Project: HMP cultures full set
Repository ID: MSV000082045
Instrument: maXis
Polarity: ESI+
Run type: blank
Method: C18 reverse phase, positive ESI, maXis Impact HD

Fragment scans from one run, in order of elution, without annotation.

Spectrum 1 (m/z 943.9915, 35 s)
weak: m/z 193.0925	219.1045	236.9549	246.9188	267.1075	316.9419	392.8361	398.9440	491.8304	501.6916	510.9770	525.7272	544.9052	561.8511	565.9772	575.7966	576.9547	578.9593	604.7914	614.7546	618.7496	641.9047	670.5289	696.7254	741.7155	754.9086	764.7921	841.5542	856.6535	880.5509	940.9370	940.9900
strong: m/z 943.9908

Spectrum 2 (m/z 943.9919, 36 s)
weak: m/z 212.0401	240.9663	264.8573	274.8439	286.9263	312.8472	343.8218	350.9728	376.8720	396.8473	424.8327	430.7833	453.4560	478.8276	523.3320	549.1832	562.8291	566.4781	577.7640	592.9064	602.3062	609.8996	631.2502	677.9746	687.9153	706.5942	721.7851	725.6946	744.8258	746.3653	780.7340	803.5406	836.6234	847.0327	923.0455
strong: m/z 943.9968

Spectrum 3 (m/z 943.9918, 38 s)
weak: m/z 105.0720	151.9852	233.1199	247.9393	268.8502	362.9420	366.3650	392.9607	474.9515	488.7944	492.9109	525.9218	526.7331	538.9730	561.1457	571.8534	608.0046	632.7272	633.6212	661.9031	680.0457	716.8079	718.8798	723.5930	752.8561	757.7811	765.1267	805.2543	815.5620	817.7147	874.8961	903.0387	927.7628
strong: m/z 943.9934

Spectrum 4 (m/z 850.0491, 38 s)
weak: m/z 95.0096	161.9422	173.9904	177.9859	193.9978	211.1334	225.0408	227.9319	232.9135	233.1136	245.0113	245.9408	246.9164	249.8980	252.7846	267.1183	332.9893	431.9300	432.9333	450.8839	492.9377	536.9190	541.1741	543.9553	544.1619	571.7702	596.7319	602.6965	639.7289	655.9651	675.9925	809.9986	822.5336	850.0535
strong: m/z 808.0085	809.0010

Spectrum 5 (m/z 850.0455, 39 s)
weak: m/z 129.0505	131.9558	183.9545	185.9508	210.9211	221.9544	227.9271	230.9213	237.9650	244.9349	245.9355	299.9286	315.8251	320.9100	321.9197	338.9378	359.9432	386.8412	391.9414	399.9084	409.9470	432.9204	432.9576	436.9535	451.9602	519.5936	522.4965	596.8021	675.9738	693.9927	780.9849	809.0048	810.0126	844.5549
strong: m/z 808.0071	850.0389

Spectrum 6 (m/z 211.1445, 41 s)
weak: m/z 84.9613	86.0951	98.0468	98.0594	99.0657	114.0912	154.0815	183.1469	185.1534	194.1244	207.0255
strong: m/z 211.1455

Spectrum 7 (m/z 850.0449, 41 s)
weak: m/z 105.0714	112.0723	149.0426	155.0019	208.9177	211.0007	211.1019	223.0955	241.9463	245.9328	246.9284	248.9153	265.9355	269.9298	299.9217	322.9611	346.8286	352.7310	358.8174	375.1964	418.9901	446.1123	447.9663	501.9706	502.7548	598.4514	655.9707	667.7811	675.9032	675.9765	690.8774	696.0023	730.7928	756.6523	809.0020
strong: m/z 807.9999

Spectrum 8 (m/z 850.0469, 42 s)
weak: m/z 162.9599	173.9688	175.9793	208.9397	212.9183	219.1106	227.9200	236.9593	243.9398	245.9362	246.9266	247.9249	257.9687	295.9396	319.8966	319.9306	323.9602	400.8926	411.9403	429.9474	439.9808	455.7745	467.6880	478.3787	497.2985	527.1432	543.9694	573.5320	587.8400	620.7399	655.8022	658.6923	675.9804	809.0105	850.0342
strong: m/z 808.0034

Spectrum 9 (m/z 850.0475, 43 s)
weak: m/z 172.0010	175.9978	205.9262	212.9198	226.9230	229.9216	236.9594	245.9365	246.9244	248.9160	265.9371	266.9739	328.9669	350.9741	359.0269	372.9618	412.9194	418.8899	452.9466	502.9201	516.8430	543.9684	552.0022	566.3851	653.5593	662.8512	675.9788	689.2604	694.0056	731.8026	792.8571	806.7950	808.4376	809.0234	850.0443
strong: m/z 807.9996

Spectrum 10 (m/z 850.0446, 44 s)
weak: m/z 171.0219	175.9774	203.0565	212.9114	215.9834	224.9751	231.0638	237.1187	245.9393	246.9136	267.1089	271.9812	306.8719	392.4492	402.0311	430.8064	451.9622	474.9201	477.9842	488.3173	539.8536	543.9350	563.9639	624.9468	651.9876	655.9706	660.7195	675.9899	677.9662	695.9847	704.7457	744.7120	754.7638	808.0912	809.0049
strong: m/z 807.9985

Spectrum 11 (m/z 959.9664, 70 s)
weak: m/z 108.0421	185.9479	233.1259	278.0558	295.1046	298.9074	344.9721	356.8829	359.0212	361.0414	364.3524	376.9199	398.9667	425.9268	449.9001	474.9940	488.7432	536.7537	538.7024	572.6288	581.9539	584.2385	619.9361	636.3565	636.8895	662.3289	666.4155	713.9405	728.4711	766.8586	804.7328	915.9346	918.6445	957.8734
strong: m/z 677.9608	957.9915

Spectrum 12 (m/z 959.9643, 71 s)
weak: m/z 149.0413	173.9936	232.0892	245.9466	247.9309	260.1366	286.9240	299.0644	302.0775	355.0689	356.0582	364.9585	388.9124	424.7667	425.9292	429.0870	468.8435	489.0644	503.1319	532.3317	546.7979	565.9409	605.5131	636.7955	637.7970	648.8459	684.7023	702.4058	715.7261	753.4791	825.9605	843.9747	849.2915	957.4653	957.9179
strong: m/z 957.9923

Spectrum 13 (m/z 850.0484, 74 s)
weak: m/z 108.0429	157.0511	175.9901	181.0861	207.1099	211.8981	225.0090	228.9175	234.9610	245.9376	246.9241	247.9399	252.1373	254.9723	266.9238	282.8047	299.9190	304.0105	339.9270	355.9413	370.9645	436.9517	474.8964	539.3614	543.9766	563.9567	574.0109	590.9633	671.7812	675.9890	677.0088	727.5135	809.0003	833.2802	850.0463
strong: m/z 808.0048

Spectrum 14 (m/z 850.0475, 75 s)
weak: m/z 122.0929	182.9641	195.9734	203.0350	206.9763	207.9630	212.9190	223.1077	225.9369	227.9216	245.9361	254.9742	288.9147	294.9366	297.9381	299.9325	317.9413	328.9734	349.0169	387.7896	410.8804	431.9465	434.8675	441.9142	452.9464	494.9220	543.9487	546.9462	563.9553	566.4038	675.9750	743.7722	809.0085	809.0623	850.0446
strong: m/z 807.9986

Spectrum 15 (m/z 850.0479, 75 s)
weak: m/z 175.9790	182.9660	183.9588	185.9466	185.9704	212.9144	215.9389	232.9139	233.9735	246.9250	247.9371	266.9267	319.9396	335.9372	358.9089	368.9969	372.1025	372.9826	391.9333	431.9379	437.7668	438.9525	460.8681	471.9575	523.9620	543.9615	557.9222	559.0886	602.0305	655.9750	675.9858	693.9968	736.7680	850.0469
strong: m/z 808.0009	808.9998

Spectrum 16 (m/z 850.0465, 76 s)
weak: m/z 167.0564	167.9325	170.9916	175.9901	203.0527	227.9285	228.9697	236.9761	243.9318	243.9575	245.9360	246.9216	249.0031	268.9437	348.9955	361.8354	391.9348	393.8374	414.7876	428.9741	461.0073	543.9597	544.9604	563.9584	621.8436	655.9520	676.0027	693.9882	696.0367	708.4241	753.6209	808.0775	808.5626	809.0035	850.0435
strong: m/z 808.0001

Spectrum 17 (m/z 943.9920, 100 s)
weak: m/z 203.0581	233.0959	237.0291	267.1187	300.0928	318.9597	322.9545	358.8569	366.7858	373.1423	382.0763	390.9606	400.3691	424.9189	445.9794	466.8152	565.9742	576.8058	658.8213	688.6796	721.3433	730.6517	736.8035	754.9701	830.9171	840.6273	924.0159	941.1874
strong: m/z 944.0031

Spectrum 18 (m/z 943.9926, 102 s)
weak: m/z 97.0634	165.9478	172.0750	206.9630	285.0508	387.9009	398.9489	408.8279	425.9525	440.9484	490.9152	508.2417	515.0012	517.3968	526.8021	536.9238	550.4482	622.7690	659.9269	684.2444	719.9072	734.7812	735.6230	737.7889	740.6729	743.6907	750.7111	813.4554	832.6365	839.8108	858.0023	921.9641	923.0164	940.9426	941.4911
strong: m/z 943.9932

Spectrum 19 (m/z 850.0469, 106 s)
weak: m/z 140.0741	157.9909	162.9606	180.9765	185.0426	199.9936	216.9484	227.9220	245.9338	263.9260	269.9402	299.0644	320.9011	322.8445	339.9433	356.8652	374.0845	383.8477	411.9205	423.9529	471.9606	526.9516	548.0960	558.4068	563.9508	607.9600	622.2401	655.9818	667.1781	806.7846	808.1071	850.0571
strong: m/z 244.9219	675.9820	807.9926	809.0007

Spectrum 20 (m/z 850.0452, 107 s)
weak: m/z 132.9945	153.0035	164.9606	175.9899	185.9474	195.1196	197.0634	233.9787	243.0682	245.9359	247.9394	256.9662	283.0262	291.9392	317.9368	337.9314	359.9543	372.0934	397.8749	504.1175	527.1931	528.9015	563.9672	573.8985	579.1721	579.9921	583.9717	654.8481	675.9777	683.0240	690.8384	693.9993	729.9399	809.0061	850.0571
strong: m/z 808.0005

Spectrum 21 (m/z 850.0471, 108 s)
weak: m/z 153.0047	218.0007	227.9317	233.1418	236.9605	238.8872	243.9440	245.9376	247.9269	250.9140	254.9521	277.9604	286.9710	364.3852	431.9456	444.9146	445.0941	445.1262	471.9629	523.7885	543.9518	553.6326	566.9546	567.8834	582.1266	586.9843	587.9060	612.6857	656.9634	675.9894	693.9783	748.8428	806.9894	808.9952	850.0496
strong: m/z 808.0043

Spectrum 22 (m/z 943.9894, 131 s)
weak: m/z 106.0275	122.0972	192.0665	203.0422	203.9887	219.1077	237.1225	414.7688	437.3432	450.8213	462.8168	465.8589	504.8039	518.8316	535.3381	537.9731	567.4085	579.2171	586.7173	594.3895	629.2821	631.7697	640.7091	675.7904	678.9516	691.3073	731.4047	764.3442	808.0081	812.6101	840.9666	850.1841	887.9969	935.6766	941.4741
strong: m/z 943.9933

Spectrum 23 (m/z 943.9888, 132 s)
weak: m/z 112.0475	128.0837	278.8876	312.9202	313.8397	335.1727	362.9933	378.8987	385.9143	413.2769	420.7903	453.0342	464.8033	506.8629	580.7513	616.8176	625.7686	638.7101	640.9105	650.8744	680.4026	702.9255	711.1786	720.6153	742.6675	742.7468	753.2938	874.8612	885.7162	886.8382	907.4529	933.0729	936.7594
strong: m/z 943.9930

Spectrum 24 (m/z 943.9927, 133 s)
weak: m/z 97.0259	115.0389	148.0001	152.0537	251.1369	273.0789	292.8216	344.8168	381.7726	391.4050	403.9362	416.8664	449.9392	512.0743	522.7608	525.0300	579.2401	586.8175	604.8904	615.7448	625.0192	651.7424	670.9467	678.6066	688.6301	691.7978	714.9506	728.7098	755.7713	785.5177	789.9906	824.5715	883.9326	887.9284	893.0728
strong: m/z 943.9997

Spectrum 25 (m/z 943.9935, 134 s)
weak: m/z 80.9460	152.0578	186.1270	226.0464	242.8700	245.0791	246.9327	250.8417	318.8257	319.9969	389.9300	399.9720	404.7848	408.1511	423.9166	461.0762	470.8763	509.7509	512.7313	560.8572	606.2552	616.8483	637.9995	642.6174	644.7074	662.3826	677.9874	732.7885	777.5644	795.5795	817.9623	820.8341	868.4456	885.9683	922.0136
strong: m/z 943.9855

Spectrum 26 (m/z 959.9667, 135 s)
weak: m/z 122.0840	152.0545	182.9702	187.0541	195.0592	207.0628	243.0202	245.9246	257.9431	285.0070	297.1025	319.0858	355.9059	358.9024	466.8458	475.0023	489.9102	496.9704	498.3540	500.0500	507.8144	547.3487	610.7661	613.7755	618.9885	634.7325	666.4529	672.6620	694.8755	704.6828	748.7106	777.9182	824.7832	912.7142	958.0964
strong: m/z 957.9874

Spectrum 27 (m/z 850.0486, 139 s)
weak: m/z 155.9769	175.9892	192.9883	226.9163	231.0599	245.9321	246.9223	247.8617	288.0004	312.8944	313.9905	364.8093	371.0962	373.0337	382.9919	403.9185	410.7813	418.9676	419.4807	537.9088	543.9529	559.0204	563.9690	569.4301	573.7288	610.7012	623.9458	643.9995	675.9770	676.9792	694.7859	696.9664	840.7266	850.0461
strong: m/z 808.0014	809.0060

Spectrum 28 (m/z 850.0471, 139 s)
weak: m/z 135.0046	162.9752	169.9546	180.9721	185.9494	194.0061	245.9415	247.9357	255.9362	263.9439	267.1081	283.0236	295.9451	299.9333	316.9026	318.9167	319.9334	354.0501	355.0826	368.9909	453.9416	458.9245	491.8947	541.9702	542.8090	563.9652	566.9472	571.8955	574.9940	576.6839	583.9749	645.1425	666.8026	765.9392	808.9899
strong: m/z 808.0062

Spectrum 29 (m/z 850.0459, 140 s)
weak: m/z 161.0299	165.9413	168.8578	221.0944	225.9374	227.1534	245.9393	246.9343	248.8935	249.9027	300.0218	317.9352	321.1035	350.9708	352.9045	354.2230	359.9467	400.0213	470.8138	476.8280	515.9551	549.8223	563.9891	610.9714	614.8383	620.0723	623.8613	635.9570	648.7529	675.9804	677.8407	808.1005	809.0132	810.0112	850.0413
strong: m/z 808.0035

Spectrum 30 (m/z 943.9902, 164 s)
weak: m/z 97.0804	128.0678	129.0672	140.9433	167.0338	185.1595	186.1237	214.0850	223.0855	237.1764	289.1061	306.9062	308.9845	322.9336	328.7796	342.9879	344.9853	350.9834	358.8351	382.7039	448.1320	463.7023	542.3406	545.7637	566.4086	595.9838	610.0197	622.0082	725.0563	731.9675	761.3105	783.2316	901.9634	907.0541	928.0872
strong: m/z 943.9845

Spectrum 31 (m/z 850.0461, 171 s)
weak: m/z 122.9947	185.0544	185.9441	201.9363	216.9587	228.8873	240.9734	244.1369	245.9375	246.9362	247.9322	248.9105	256.9825	267.9965	281.0471	299.9322	310.9968	314.8761	334.2130	340.9065	374.8915	398.1368	436.5358	471.9509	500.7585	600.3933	650.9269	675.9767	714.6007	715.1520	755.9547	802.5361	809.9961	850.0461
strong: m/z 807.9997	808.9998

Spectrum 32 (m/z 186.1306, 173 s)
weak: m/z 83.0863	93.0301	95.0141	127.0964	132.0292	145.1054	150.9754	152.0679	153.0321	155.0383	157.1298	158.0071	159.9592	161.0963	164.1152	170.0761	182.1270
strong: m/z 75.0242	86.0941	163.1137	181.1268	186.1266

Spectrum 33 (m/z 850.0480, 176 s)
weak: m/z 120.0844	161.0298	175.9856	185.0405	215.0173	230.9291	233.9742	244.9231	245.9359	245.9693	249.9036	269.0247	282.7657	289.9448	299.9261	320.9280	329.3167	329.9326	344.8724	359.9546	388.6768	404.9482	484.9278	516.0436	543.9756	610.0190	635.9886	676.9832	688.9193	697.0236	808.9778	809.0099	810.0045	845.6729	850.0374
strong: m/z 808.0046

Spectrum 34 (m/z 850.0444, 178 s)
weak: m/z 82.9409	173.9761	187.0052	196.1175	210.9259	225.0442	233.9116	236.9928	244.9548	245.9381	247.9347	249.1425	299.9277	302.9792	339.9481	348.9785	357.9768	370.9745	402.8860	411.9371	496.6966	504.9526	543.0089	562.9542	564.6748	618.8279	644.1957	655.8459	672.9804	675.9493	789.1983	808.8968	809.0094	836.3148	850.0424
strong: m/z 808.0019

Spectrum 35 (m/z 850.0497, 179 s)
weak: m/z 152.9956	203.0562	207.0336	222.1026	225.0460	244.9220	245.9362	248.9159	259.1020	292.9732	296.9795	298.9355	314.8796	317.9693	381.1775	398.1367	458.8915	465.3496	493.9507	527.8293	535.9183	543.9183	546.8297	562.5166	583.9670	605.2579	633.6769	655.9743	659.0439	675.9781	695.9717	749.0413	809.0071	814.8885	850.0395
strong: m/z 807.9992

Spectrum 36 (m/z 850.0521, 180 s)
weak: m/z 151.0085	211.1479	215.9178	225.1205	227.9314	234.9613	236.9573	244.9203	245.9352	250.9006	256.9193	261.9582	269.9281	289.9318	319.9248	333.0864	341.0234	371.9626	372.0949	396.9840	414.8696	434.1070	451.9555	479.5398	550.6714	563.9543	586.4263	625.1776	649.6369	655.9641	694.2094	758.6454	790.9626	809.0047	850.0499
strong: m/z 808.0007

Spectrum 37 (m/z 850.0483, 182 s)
weak: m/z 150.8962	194.0075	211.0173	211.1448	232.9265	234.9704	239.0620	244.8833	245.0467	246.9264	248.9154	259.0584	261.9124	286.9839	292.8455	330.9604	348.9795	375.0106	410.2070	411.8681	424.0304	429.0307	451.9483	466.9564	563.9807	565.1129	583.9656	600.9790	636.5432	655.9736	658.4380	675.9842	706.8602	809.0070
strong: m/z 245.9341	808.0037

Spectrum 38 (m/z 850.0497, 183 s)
weak: m/z 152.8719	183.9528	194.0368	225.9272	228.9042	235.9800	243.9405	245.9375	248.9140	269.9731	318.9335	344.8531	364.3576	411.9469	471.9098	473.9417	490.0297	523.9456	532.0164	543.9592	544.9536	562.8397	616.4146	641.1773	655.9805	675.9719	686.4896	734.8593	787.8815	788.0881	808.9738	844.7407	847.8148	850.0542
strong: m/z 808.0035	809.0120

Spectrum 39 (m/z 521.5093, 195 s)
weak: m/z 119.0160	121.0109	138.0425	197.0260	219.0201	223.0555	225.0478	244.9298	245.9428	248.9135	258.9215	285.0248	299.0616	299.1080	311.9774	325.0648	331.9576	338.0587	361.0145	388.9633	393.0613	395.4874	411.8625	418.4975	438.1052	442.4813	451.3295	451.9939	457.0205	460.5128	469.9877	483.2339
strong: m/z 429.0826	451.4939	498.4930	507.4958

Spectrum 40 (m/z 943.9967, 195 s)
weak: m/z 141.9949	182.9830	221.9469	247.0103	249.1706	260.8895	287.0261	346.9314	346.9613	379.8337	408.8546	465.0121	472.6898	486.1448	491.9398	497.9734	535.9192	540.0457	546.6933	557.8525	557.9633	563.8102	615.7553	622.0338	676.1819	680.2833	709.7239	741.5380	749.9871	768.2862	873.6693	876.7957	899.1402	905.6378	941.4769
strong: m/z 943.9939
